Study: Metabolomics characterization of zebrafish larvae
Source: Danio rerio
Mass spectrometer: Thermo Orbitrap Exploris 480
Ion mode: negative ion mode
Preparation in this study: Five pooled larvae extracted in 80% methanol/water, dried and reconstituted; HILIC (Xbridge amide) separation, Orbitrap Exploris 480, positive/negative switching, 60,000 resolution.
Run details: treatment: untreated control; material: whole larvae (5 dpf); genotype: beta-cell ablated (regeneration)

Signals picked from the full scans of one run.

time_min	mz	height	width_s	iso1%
7.30	402.020	4.8e5	3	-
7.30	491.106	4.6e5	3	-
7.30	313.995	4.2e5	5	-
7.30	373.173	4.0e5	3	-
7.30	440.080	3.8e5	3	-
7.30	140.987	3.5e5	5	-
7.30	347.039	3.5e5	4	-
7.30	358.084	3.4e5	4	-
7.30	343.138	3.0e5	5	-
7.30	325.068	2.9e5	3	-
7.30	479.084	2.9e5	3	-
7.30	392.565	2.7e5	3	-
7.30	296.008	2.5e5	3	-
7.30	168.991	2.5e5	4	-
7.30	268.983	2.3e5	3	-
7.30	481.013	2.1e5	3	-
7.30	244.130	2.0e5	6	-
7.30	358.988	2.0e5	3	-
7.30	168.982	1.9e5	3	-
7.30	294.120	1.9e5	4	-
7.30	301.144	1.9e5	2	-
7.30	687.284	1.8e5	5	-
7.30	341.083	1.6e5	3	-
7.30	211.039	1.5e5	3	-
7.30	425.046	1.5e5	5	-
7.30	314.019	1.5e5	5	-
7.30	268.076	1.4e5	5	-
7.30	381.638	1.4e5	4	-
7.30	430.194	1.4e5	3	-
7.30	469.134	1.2e5	3	-
7.30	477.092	1.2e5	4	-
7.30	506.057	1.1e5	3	-
7.30	114.933	1.0e5	3	-
7.30	226.996	7.2e4	5	-
7.31	187.092	6.7e5	5	-
7.31	184.986	6.7e5	8	-
7.31	432.030	5.0e5	4	-
7.31	336.131	4.4e5	6	-
7.31	416.075	4.4e5	5	-
7.31	215.033	3.8e5	5	-
